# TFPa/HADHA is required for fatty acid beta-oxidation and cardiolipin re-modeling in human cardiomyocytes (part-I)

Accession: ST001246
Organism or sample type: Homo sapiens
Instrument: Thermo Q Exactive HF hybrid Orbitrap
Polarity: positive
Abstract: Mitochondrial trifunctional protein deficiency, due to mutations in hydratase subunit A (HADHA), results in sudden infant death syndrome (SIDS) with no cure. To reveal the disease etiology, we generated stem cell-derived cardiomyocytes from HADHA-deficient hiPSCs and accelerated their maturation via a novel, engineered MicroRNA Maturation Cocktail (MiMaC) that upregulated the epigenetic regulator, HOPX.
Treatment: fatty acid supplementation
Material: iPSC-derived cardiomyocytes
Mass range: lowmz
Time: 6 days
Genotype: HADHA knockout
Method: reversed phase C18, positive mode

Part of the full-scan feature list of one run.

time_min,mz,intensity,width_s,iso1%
6.86,602.5873,2.8e5,3,-
6.86,532.4393,2.7e5,16,42
6.86,884.5276,2.0e5,4,31
6.87,804.5878,2.0e6,4,53
6.87,826.5698,9.1e5,5,49
6.87,214.1008,8.8e5,4,-
6.87,325.2203,8.7e5,55,-
6.87,617.5669,8.7e5,4,21
6.87,827.7005,4.4e5,4,53
6.87,437.3455,3.5e5,27,-
6.87,371.2402,3.0e5,15,-
6.88,823.6662,2.5e5,4,-
6.89,279.1450,2.5e5,20,-
6.89,578.5870,1.1e6,4,38
6.89,665.6916,2.5e5,4,62
6.90,801.6854,1.2e6,5,57
6.90,800.6523,2.6e5,5,-
6.91,733.7187,4.4e5,4,53
6.91,690.6507,2.0e5,4,-
6.92,664.5875,5.0e5,6,-
6.92,135.0838,5.0e5,28,-
6.93,628.6026,8.6e5,4,47
6.93,670.5462,2.1e5,6,-
6.95,214.1464,2.1e5,14,-
6.96,131.1623,2.4e6,4,-
6.96,132.1382,6.9e5,46,-
6.96,642.5796,5.9e5,5,47
6.96,130.1534,1.9e5,8,-
6.97,270.2296,2.3e5,13,-
6.98,537.3945,2.3e5,13,-
6.99,130.1617,3.9e5,3,-
6.99,802.6674,2.6e5,5,65
6.99,429.2402,1.9e5,11,-
7.00,213.2290,2.2e5,2,-
7.00,214.9555,2.0e5,2,-
7.00,130.1531,2.0e5,2,-
7.01,164.9205,2.0e5,14,-
7.03,691.4180,1.9e5,15,-
7.06,651.5323,3.6e5,5,38
7.06,303.1469,2.4e5,19,-
7.07,638.6571,1.8e6,4,47
7.07,664.5875,1.5e6,5,43
7.07,670.5464,8.1e5,5,-
7.07,646.5769,2.3e5,4,19
7.07,652.6734,2.3e5,4,52
7.07,196.1591,1.9e5,7,-
7.08,637.6356,5.5e5,5,-
7.08,148.3965,2.7e5,4,-
7.09,666.6874,5.1e5,5,52
7.09,131.1623,2.5e6,13,-
7.09,669.5430,1.8e6,5,-
7.09,671.5497,2.1e5,4,-
7.09,685.5169,2.0e5,4,-
7.10,682.7095,9.0e5,4,-
7.10,631.5539,1.9e5,5,25
7.11,758.6058,1.2e6,5,42
7.11,802.5696,2.7e5,5,44
7.11,432.2379,2.1e5,6,-
7.12,666.6394,3.6e5,4,47
7.13,780.5880,5.0e5,5,44
7.13,142.9964,1.9e5,4,-
7.14,688.6222,3.0e5,5,40
7.15,690.6031,2.5e5,5,70
7.16,696.5621,2.1e5,4,-
7.17,150.0267,2.1e6,13,-
7.17,198.1766,2.8e5,2,-
7.17,663.4533,2.2e5,9,-
7.17,656.5952,2.2e5,3,46
7.17,213.1910,2.0e5,4,-
7.18,130.1613,5.1e5,10,-
7.19,269.2263,2.2e6,5,22
7.19,841.7161,1.0e6,4,44
7.20,653.5480,3.8e5,4,44
7.20,844.6790,3.0e5,5,38
7.20,863.6973,2.9e5,3,49
7.20,519.4746,2.2e5,4,48
7.20,648.5927,2.0e5,4,-
7.20,130.1533,1.9e5,9,-
7.21,196.1589,1.9e5,8,-
7.22,213.2307,2.1e5,4,-
7.23,838.1833,5.9e5,4,24
7.23,895.6404,5.5e5,5,-
7.23,896.6430,5.5e5,5,51
7.23,905.6700,3.3e5,5,74
7.23,866.6608,2.7e5,4,84
7.23,353.2518,2.2e5,12,-
7.23,203.9213,2.2e5,5,-
7.24,130.1616,4.5e5,7,-
7.24,760.5843,2.0e5,7,29
7.25,690.6034,4.8e5,4,61
7.25,784.6210,2.8e5,4,44
7.26,695.5590,4.8e5,5,62
7.26,692.6181,2.7e5,3,54
7.27,669.5428,2.5e6,4,43
7.27,664.5874,1.9e6,4,43
7.27,279.1410,3.0e5,82,-
7.30,579.2928,3.8e5,12,-
7.31,577.5168,8.0e5,4,43
7.31,198.1767,2.7e5,5,-
7.31,691.4180,2.2e5,11,-
7.31,214.9526,2.1e5,4,-
7.32,135.0838,5.5e5,12,-
7.35,603.5325,6.9e5,5,47
7.35,581.5498,1.9e5,4,-
7.35,810.6370,1.9e5,3,-
7.36,131.1623,2.5e6,6,-
7.36,269.2261,5.2e5,5,22
7.36,832.2409,4.3e5,4,75
7.36,130.1533,1.9e5,10,-
7.37,619.5272,1.9e6,4,47
7.38,614.5718,8.6e5,5,48
7.38,214.0706,2.5e5,9,-
7.38,130.1534,2.1e5,6,-
7.39,124.0870,3.6e5,10,-
7.39,214.0320,2.0e5,15,-
7.42,607.6133,1.9e5,4,29
7.43,645.5429,2.6e6,4,42
7.43,640.5874,1.6e6,5,44
7.43,671.5598,3.7e5,5,36
7.43,605.5501,2.4e5,4,51
7.43,661.5170,2.1e5,4,-
7.44,198.1767,2.4e5,3,-
7.45,817.7148,2.0e5,5,-
7.47,198.1766,2.8e5,3,-
7.47,131.1623,2.4e6,6,-
7.48,735.7339,2.5e6,4,53
7.48,692.6665,7.0e5,4,45
7.48,812.6972,4.0e5,4,65
7.48,706.6821,3.7e5,4,-
7.48,580.6028,2.3e5,3,25
7.48,210.0840,2.0e5,4,-
7.49,749.7493,9.8e5,4,64
7.49,834.6793,7.7e5,4,53
7.49,709.7181,7.1e5,5,49
7.49,269.2262,4.7e5,5,28
7.49,686.5851,4.4e5,4,48
7.49,666.6030,3.4e5,5,-
7.49,723.7331,2.9e5,4,51
7.49,728.5693,2.8e5,5,-
7.49,948.7630,2.4e5,4,82
7.49,721.7178,2.4e5,4,63
7.49,729.5726,2.2e5,3,70
7.49,162.1541,2.0e5,3,-
7.50,604.6025,1.5e6,5,53
7.51,214.0739,4.3e5,47,-
7.53,130.1613,4.5e5,7,-
7.53,645.5986,1.7e6,5,25
7.53,632.6313,8.4e5,5,46
7.54,628.5999,2.9e5,4,45
7.54,693.7226,1.9e5,5,-
7.55,606.6183,8.6e5,4,39
7.55,654.6158,1.9e5,3,56
7.56,124.0870,3.7e5,77,-
7.56,130.1533,2.1e5,9,-
7.58,130.1624,4.1e5,2,-
7.58,369.3516,2.4e5,6,-
7.59,619.5059,2.3e5,3,-
7.64,130.1623,4.1e5,1,-
7.66,131.1624,2.7e6,16,-
7.67,130.1535,2.0e5,5,-
7.69,226.2167,2.1e5,31,-
7.70,672.6262,2.0e5,4,48
7.71,153.1387,2.1e5,35,-
7.71,342.1678,1.9e5,7,-
7.72,524.4588,1.1e6,4,44
7.72,650.6441,3.5e5,3,-
7.72,697.5743,3.1e5,5,-
7.72,750.5575,2.3e5,5,-
7.73,692.6191,2.2e5,4,70
7.74,621.6294,3.5e5,4,49
7.74,130.1534,2.2e5,6,-
7.74,663.4533,2.1e5,6,-
7.76,198.1767,2.8e5,39,17
7.76,573.4643,2.5e5,4,-
7.76,130.1647,2.3e5,8,-
7.79,550.4742,6.0e5,5,39
7.79,415.2116,1.9e5,6,-
7.80,135.0838,5.3e5,28,-
7.80,279.1735,1.9e5,3,-
7.81,214.0331,2.1e5,11,-
7.82,658.6114,2.7e5,4,53
7.82,213.2290,1.9e5,4,-
7.82,636.6290,2.8e5,5,43
7.85,130.1534,2.3e5,10,-
7.85,149.0163,2.2e5,5,-
7.88,547.5062,3.4e5,4,40
7.88,906.2591,2.5e5,4,91
7.93,130.1533,2.3e5,11,-
7.93,214.9539,2.0e5,3,-
7.93,213.2315,1.9e5,5,-
7.94,214.1470,1.9e5,7,-
7.96,214.0993,7.7e5,7,-
7.96,135.0838,5.3e5,30,-
7.97,213.1593,3.4e5,3,-
7.97,819.6254,2.2e5,5,71
7.98,605.5480,3.7e5,4,53
7.98,164.9205,2.5e5,70,-
7.98,132.1383,7.5e5,57,12
7.98,225.2092,5.6e5,81,-
7.98,814.6709,3.3e5,3,50
7.98,227.2064,1.9e5,5,-
7.98,342.1678,1.9e5,6,-
8.02,647.5587,3.0e5,5,45
8.02,214.0704,2.5e5,3,-
8.04,214.1018,1.0e6,90,-
8.05,214.0332,3.0e5,3,-
8.08,698.6428,2.7e5,5,56
8.08,130.1533,2.3e5,4,-
8.12,676.6601,2.2e5,5,-
8.12,214.0705,2.0e5,7,-
8.14,632.6340,1.3e6,4,52
8.14,737.7500,5.1e5,4,64
8.15,751.7649,2.8e5,4,46
8.15,950.7783,2.6e5,3,65
8.15,130.1532,2.0e5,6,-
8.16,187.0616,8.3e5,222,-
8.16,634.6483,4.5e5,7,-
8.17,130.1614,4.8e5,1,-
8.18,214.1087,3.2e5,16,-
8.19,635.6526,2.0e5,4,-
8.21,131.1627,2.5e6,2,-
8.23,691.4184,3.4e5,44,-
8.26,130.1647,2.3e5,6,-
8.28,537.3947,2.6e5,55,-
8.31,317.1149,7.6e5,78,-
8.31,692.4214,2.0e5,6,-
8.32,226.9513,5.2e5,81,-
8.32,142.0040,2.4e5,11,-
8.33,132.1383,7.4e5,31,-
8.34,579.2929,5.5e5,59,-
8.34,429.2402,2.8e5,34,-
8.34,980.2781,2.0e5,4,-
8.35,982.2761,2.7e5,4,43
8.35,981.2775,2.2e5,4,-
8.37,131.1624,2.6e6,7,-
8.38,279.1449,2.3e5,16,-
8.38,214.0706,2.5e5,5,-
8.38,130.1533,2.4e5,26,-
8.40,552.4900,4.8e5,5,39
8.40,342.1677,2.4e5,7,-
8.40,580.2961,2.1e5,35,-
8.40,196.1593,2.0e5,10,-
8.42,149.0303,1.9e5,4,-
8.43,812.6553,9.3e5,4,51
8.43,198.1767,3.0e5,7,-
8.43,795.6283,2.2e5,4,-
8.44,817.6106,6.3e5,4,67
8.44,130.1616,5.7e5,2,-
8.47,414.2696,9.5e5,78,-
8.48,302.1444,2.6e6,78,-
8.49,279.1734,2.5e5,8,-
8.50,236.0726,9.4e5,83,-
8.54,149.0302,1.9e5,11,-
8.56,214.0699,2.4e5,6,-
8.56,256.8205,2.3e5,8,-
8.57,130.1613,5.7e5,9,-
8.57,218.9198,2.4e5,76,-
8.59,135.0838,5.4e5,14,-
8.61,214.0699,2.5e5,7,-
8.61,132.1382,7.3e5,3,-
8.63,301.1945,2.1e5,3,-
8.64,216.9227,6.3e5,78,-
8.64,206.8939,2.5e5,62,-
8.68,198.1767,2.5e5,5,-
8.69,132.1383,8.0e5,19,-
8.69,135.0838,5.3e5,18,-
8.69,239.2246,2.2e5,20,-
8.69,303.1471,3.1e5,79,-
8.70,129.1023,6.5e5,31,-
8.70,323.1965,5.1e5,182,-
8.71,750.5579,2.4e5,8,-
8.71,371.2403,2.7e5,44,-
8.73,211.1936,6.5e5,82,8
8.74,130.1534,2.3e5,16,-
8.75,213.1910,2.4e5,13,-
8.76,214.0992,9.1e5,9,-
8.78,130.1537,2.2e5,8,-
8.79,214.0338,3.2e5,5,-
8.79,210.0583,2.4e5,19,-
8.79,1055.2971,2.4e5,3,64
8.79,663.4534,2.4e5,18,-
8.79,130.1658,2.2e5,3,-
8.79,797.7848,2.1e5,4,28
8.80,149.0163,2.3e5,6,-
8.80,196.1593,1.9e5,5,-
8.82,1054.2969,2.2e5,3,-
8.82,149.0302,2.1e5,8,-
8.83,214.1017,9.2e5,29,-
8.83,214.0739,4.6e5,57,-
8.84,887.6885,1.4e6,4,71
8.84,966.8263,3.1e5,4,65
8.84,903.6625,2.8e5,4,70
8.84,138.0913,2.3e5,3,-
8.85,573.4878,8.3e5,8,48
8.85,910.7589,6.1e5,5,62
8.85,130.1613,5.9e5,6,-
8.85,909.7443,5.4e5,5,-
8.85,952.8112,3.1e5,5,72
8.85,865.7055,1.9e5,3,-
8.85,864.6990,1.9e5,4,-
8.85,214.9530,2.0e5,3,-
8.86,197.0807,4.0e5,3,-
8.86,213.2302,2.0e5,4,-
8.87,236.1676,1.1e6,18,-
8.87,279.1450,3.2e5,25,-
8.88,214.1008,8.2e5,4,-
8.88,214.0352,3.6e5,3,-
8.89,214.0300,1.9e5,3,-
8.89,371.3154,1.9e5,26,-
8.90,760.5841,2.2e5,5,-
8.91,764.6763,2.7e5,5,57
8.91,840.7069,2.3e5,6,56
8.92,130.1617,4.3e5,2,-
8.93,212.0743,3.8e5,227,-
8.93,130.1537,2.2e5,5,-
8.94,210.0842,2.1e5,10,-
8.94,192.0736,2.0e5,5,-
8.95,196.1591,1.9e5,18,-
8.96,464.3733,3.9e5,68,-
8.96,188.0547,5.4e5,227,-
8.97,187.0575,5.3e5,205,11
8.97,790.6912,2.5e5,8,-
8.98,198.1767,2.5e5,7,-
8.98,626.5224,2.2e5,5,-
8.99,866.7231,2.9e5,5,58
8.99,214.1018,1.1e6,70,-
8.99,135.0838,5.2e5,4,-
9.01,625.5189,4.2e5,5,-
9.02,447.3470,3.0e5,94,-
9.02,130.1615,7.1e5,5,-
9.02,135.0838,5.4e5,4,9
9.02,214.0695,2.8e5,12,-
9.02,130.1532,2.6e5,5,-
9.03,437.3455,2.2e5,30,-
9.04,129.1022,6.7e5,40,-
9.05,213.2289,2.3e5,3,-
9.05,142.0040,2.3e5,21,-
9.05,218.9197,2.0e5,11,-
9.06,279.1735,3.2e5,13,-
9.06,214.9526,2.7e5,3,-
9.06,214.0706,2.1e5,9,-
9.06,196.1804,1.9e5,6,-
9.07,302.1444,1.6e6,15,14
9.07,579.2926,2.9e5,10,-
9.08,413.2662,2.2e6,14,28
9.09,216.9227,4.4e5,13,-
9.10,125.1074,4.6e5,157,-
9.11,226.9512,3.7e5,16,-
9.12,493.4082,4.5e5,72,-
9.12,850.7068,3.3e5,4,77
9.12,198.1767,2.4e5,4,-
9.12,130.1545,1.9e5,4,-
9.13,432.2379,2.0e5,15,-
9.13,190.0499,1.9e5,5,-
9.13,135.0838,5.1e5,7,-
9.14,130.1533,2.4e5,12,-
9.15,409.3828,3.7e5,4,41
9.15,706.6490,2.0e5,6,-
9.16,279.1771,3.5e5,67,-
9.16,797.7854,3.4e5,6,65
9.16,149.0289,2.0e5,8,-
9.18,214.0735,3.5e5,4,-
9.18,198.1766,2.5e5,2,-
9.19,214.1087,2.5e5,15,-
9.20,842.7232,1.2e6,8,-
9.20,816.7079,9.8e5,9,50
9.20,167.0338,5.9e5,98,-
9.20,573.4877,4.5e5,6,-
9.20,893.7423,3.8e5,5,-
9.20,844.7264,3.3e5,5,-
9.20,575.5032,2.9e5,4,47
9.20,791.6949,1.9e5,3,-
9.21,338.3416,3.1e5,12,-
9.21,419.3154,2.4e5,8,-
9.21,1128.3140,2.1e5,3,106
9.22,757.6129,1.7e6,4,48
9.22,843.7264,7.6e5,13,-
9.22,918.7546,6.6e5,11,81
9.22,892.7392,6.4e5,5,-
9.22,338.2326,6.4e5,132,26
9.22,393.2902,4.7e5,41,-
9.22,279.1410,3.9e5,141,-
9.22,532.4393,3.5e5,38,44
9.24,150.0267,2.6e6,5,-
9.25,124.0870,3.7e5,47,-
9.26,214.0740,3.8e5,9,-
9.26,213.2314,2.4e5,2,-
9.26,214.9527,2.4e5,3,-
9.26,964.8114,1.4e6,5,-
9.26,214.0800,1.1e6,11,-
9.27,198.1768,2.4e5,5,-
9.28,627.5347,4.1e5,7,49
9.29,950.7957,2.6e6,5,76
9.29,908.7465,1.8e6,5,67
9.29,907.7283,1.2e6,5,-
9.29,197.0808,1.2e6,4,-
9.29,965.8148,9.4e5,5,41
9.29,936.7802,6.1e5,5,71
9.29,901.6471,4.3e5,4,56
9.29,220.1754,3.1e5,4,-
